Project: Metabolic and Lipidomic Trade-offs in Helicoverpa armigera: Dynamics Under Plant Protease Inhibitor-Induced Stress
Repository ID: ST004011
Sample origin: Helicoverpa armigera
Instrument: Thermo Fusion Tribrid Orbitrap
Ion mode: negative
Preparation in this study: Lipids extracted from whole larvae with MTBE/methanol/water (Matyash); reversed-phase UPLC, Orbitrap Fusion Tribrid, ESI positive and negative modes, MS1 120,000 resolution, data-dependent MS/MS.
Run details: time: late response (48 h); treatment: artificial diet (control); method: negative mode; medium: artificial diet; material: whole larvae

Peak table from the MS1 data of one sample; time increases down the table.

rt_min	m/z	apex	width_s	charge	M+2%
2.29	678.3114	3.5e4	12	-	-
2.29	527.3194	3.1e4	21	-	-
2.29	406.2369	2.7e4	27	-	-
2.29	576.2046	2.7e4	32	-	-
2.29	770.4648	2.6e4	14	1	-
2.29	594.3434	2.3e4	11	-	-
2.29	802.4727	2.2e4	12	1	-
2.29	606.3418	2.0e4	12	-	-
2.29	1125.5722	2.0e4	27	-	-
2.29	792.5427	2.0e4	9	-	-
2.29	638.4368	1.8e4	11	-	-
2.29	613.3400	1.8e4	25	-	-
2.29	1039.6041	1.8e4	14	1	-
2.29	747.3990	1.7e4	11	-	-
2.29	649.3247	1.7e4	12	-	-
2.29	1079.5754	1.6e4	27	-	-
2.29	1074.6411	1.6e4	9	1	-
2.29	476.5371	1.6e4	9	-	-
2.29	493.3177	1.5e4	32	-	-
2.29	449.2591	1.4e4	14	-	-
2.29	369.2208	1.4e4	9	-	-
2.29	858.5647	1.3e4	9	-	-
2.29	758.2264	1.1e4	28	-	-
2.29	1048.5781	1.0e4	9	-	-
2.32	477.3002	8.1e4	19	-	-
2.32	476.3126	6.4e4	23	1	-
2.32	565.3644	2.5e4	20	-	-
2.32	561.3601	1.3e4	12	-	-
2.32	622.2092	1.1e4	39	-	-
2.32	997.5592	9.7e3	18	1	-
2.32	565.2825	9.1e3	14	-	-
2.35	477.2537	3.1e4	23	1	-
2.35	590.2604	1.3e4	37	-	-
2.35	564.4279	1.3e4	16	-	-
2.35	477.2423	1.1e4	18	-	-
2.35	621.2019	1.1e4	39	-	-
2.35	927.5527	9.6e3	14	-	-
2.35	924.5422	9.5e3	12	-	-
2.35	661.2775	9.2e3	51	-	-
2.35	659.3458	9.1e3	37	-	-
2.35	564.2458	9.0e3	21	-	-
2.38	999.5728	8.8e4	21	1	18
2.38	846.5652	1.3e4	16	-	-
2.38	632.3520	1.0e4	25	-	-
2.41	426.2697	5.5e4	16	1	-
2.41	1065.6082	3.1e4	32	1	-
2.41	473.2199	9.4e3	21	-	-
2.44	560.2439	3.7e4	34	-	-
2.44	962.5716	3.0e4	18	1	21
2.44	468.3359	2.4e4	12	1	-
2.44	546.3232	1.7e4	21	-	-
2.44	522.2618	1.6e4	14	-	-
2.44	526.2944	1.1e4	23	-	-
2.47	893.5852	8.4e4	11	1	14
2.47	443.2691	3.9e4	14	1	21
2.47	1004.6191	2.9e4	18	1	25
2.47	815.5936	2.2e4	9	1	-
2.47	519.3194	2.2e4	14	1	-
2.47	470.2898	2.1e4	14	-	-
2.47	906.5625	1.7e4	18	-	-
2.47	474.2672	1.3e4	25	-	-
2.47	522.3039	1.2e4	21	-	-
2.47	486.3033	9.9e3	9	-	-
2.47	378.2425	9.7e3	21	-	-
2.47	575.1968	9.3e3	27	-	-
2.50	783.5360	5.9e4	23	1	17
2.50	407.3086	2.5e4	14	1	-
2.50	476.3886	1.3e4	20	-	-
2.50	476.3550	1.1e4	12	-	-
2.50	599.3614	1.1e4	20	1	-
2.50	476.3355	1.0e4	18	-	-
2.50	1126.5755	9.2e3	28	-	-
2.50	393.2767	9.0e3	27	-	-
2.53	977.5558	1.5e4	28	-	-
2.53	994.6156	1.1e4	18	-	-
2.53	1053.5732	1.1e4	25	-	-
2.53	507.2167	1.1e4	12	-	-
2.53	774.5320	1.1e4	18	1	-
2.53	469.2506	1.0e4	28	-	-
2.56	564.3597	7.5e4	16	-	-
2.56	485.3038	3.5e4	28	1	-
2.56	546.2732	3.0e4	39	-	-
2.56	438.2640	1.5e4	11	-	-
2.56	485.3096	1.3e4	30	-	-
2.56	983.6135	1.3e4	9	1	-
2.59	623.3219	2.8e4	27	1	-
2.59	485.2996	2.2e4	20	-	-
2.59	522.3083	1.5e4	32	-	-
2.59	284.2235	1.4e4	20	-	-
2.62	606.2374	5.6e4	37	-	-
2.62	1131.5889	5.4e4	27	1	20
2.62	483.2732	4.9e4	30	1	69
2.62	536.2993	2.8e4	20	1	-
2.62	574.2568	1.8e4	28	1	-
2.62	1199.5762	1.7e4	25	-	-
2.62	1193.5592	9.4e3	28	1	-
2.65	488.2926	3.6e4	32	-	-
2.65	1043.5361	3.3e4	25	1	23
2.65	622.2903	2.9e4	28	1	-
2.65	504.2733	2.4e4	16	1	-
2.65	337.2061	2.2e4	20	-	-
2.65	1021.5541	2.0e4	25	1	-
2.65	1111.5232	1.9e4	25	1	-
2.65	397.2965	1.5e4	37	-	-
2.65	658.3273	1.4e4	30	1	-
2.65	561.2577	1.3e4	20	-	-
2.65	816.4872	1.1e4	25	-	-
2.65	686.3952	1.1e4	32	-	-
2.65	560.3374	1.1e4	16	-	-
2.68	343.2856	8.5e4	12	1	-
2.68	475.2820	3.8e4	20	-	-
2.68	665.2935	2.6e4	48	1	-
2.68	762.2777	2.5e4	32	1	-
2.68	716.2812	2.2e4	30	1	-
2.68	543.2662	1.4e4	32	-	-
2.68	596.2394	1.3e4	27	-	-
2.68	574.2447	9.4e3	39	-	-
2.71	674.2246	4.3e4	23	1	-
2.71	534.2374	4.1e4	25	-	-
2.71	365.2311	3.2e4	20	1	-
2.71	612.3296	3.1e4	21	-	-
2.71	742.2120	2.8e4	27	-	-
2.71	607.2407	2.0e4	34	-	-
2.71	690.2774	1.8e4	25	1	-
2.71	417.2860	1.8e4	20	1	-
2.71	749.2324	1.7e4	27	-	-
2.71	442.1670	1.5e4	20	-	-
2.71	611.4232	1.5e4	27	-	-
2.71	784.2683	1.4e4	25	1	-
2.71	419.3021	1.4e4	25	-	-
2.71	433.2183	1.4e4	23	-	-
2.71	585.3057	1.3e4	30	-	-
2.71	536.2352	1.2e4	23	-	-
2.71	658.2466	1.2e4	25	-	-
2.71	407.2575	1.1e4	16	-	-
2.71	333.2208	1.1e4	27	-	-
2.71	416.3387	1.1e4	11	-	-
2.71	684.2907	9.6e3	25	-	-
2.73	768.2941	7.2e4	25	1	9
2.73	611.3262	3.7e4	32	-	-
2.73	628.2283	2.9e4	34	1	-
2.73	602.2247	2.8e4	23	-	-
2.73	521.3332	1.8e4	23	1	-
2.73	590.2728	1.8e4	36	1	-
2.73	506.2896	1.7e4	18	-	-
2.73	830.2649	1.7e4	28	-	-
2.73	397.1694	1.0e4	27	-	-
2.73	664.2261	9.2e3	27	-	-
2.76	836.2812	3.2e4	23	1	-
2.76	904.2687	2.0e4	23	1	-
2.76	453.3229	1.9e4	32	1	-
2.76	577.2757	1.7e4	20	-	-
2.76	764.2030	1.2e4	28	-	-
2.76	485.2558	1.1e4	12	-	-
2.76	733.2803	1.1e4	25	-	-
2.76	858.5338	1.0e4	18	-	-
2.76	832.1903	9.0e3	19	-	-
2.79	553.2707	6.2e4	27	1	-
2.79	608.3274	4.6e4	28	1	-
2.79	520.3044	4.2e4	16	1	-
2.79	604.3316	3.9e4	32	1	-
2.79	395.2917	3.9e4	16	1	-
2.79	590.3473	2.7e4	25	1	-
2.79	387.1146	2.1e4	43	-	-
2.79	404.2572	2.1e4	19	-	-
2.79	810.1992	1.7e4	30	1	-
2.79	884.2036	1.6e4	21	-	-
2.79	738.2001	1.2e4	23	-	-
2.79	475.1761	1.2e4	21	-	-
2.79	898.2519	1.2e4	23	1	-
2.82	748.2288	5.6e4	21	-	-
2.82	610.4193	4.1e4	23	-	-
2.82	622.3424	3.0e4	32	1	-
2.82	816.2164	3.0e4	16	1	-
2.82	407.1875	2.9e4	21	1	-
2.82	551.2993	2.3e4	12	1	36
2.82	696.2155	1.9e4	28	1	-
2.82	670.2128	1.7e4	21	-	-
2.82	621.2576	1.4e4	28	1	-
2.82	620.3384	1.3e4	28	-	-
2.82	758.2652	1.1e4	18	-	-
2.82	743.2155	1.1e4	19	-	-
2.82	578.3174	1.1e4	14	-	-
2.82	972.2555	1.0e4	19	-	-
2.82	852.2552	9.8e3	34	-	-
2.82	374.3275	9.6e3	16	-	-
2.82	689.2454	9.3e3	27	-	-
2.82	966.2385	9.0e3	27	-	-
2.85	366.2650	8.0e4	14	1	-
2.85	629.3155	2.1e4	14	1	-
2.85	360.7147	2.1e4	35	-	-
2.85	317.2122	1.7e4	21	-	-
2.85	590.3160	1.4e4	36	-	-
2.85	878.1863	1.3e4	21	-	-
2.88	440.1510	3.5e4	18	1	-
2.88	424.1559	2.8e4	20	1	-
2.88	812.5611	2.3e4	9	1	-
2.88	395.1531	2.1e4	20	-	-
2.88	502.2944	1.7e4	18	-	-
2.88	396.1614	1.6e4	16	-	-
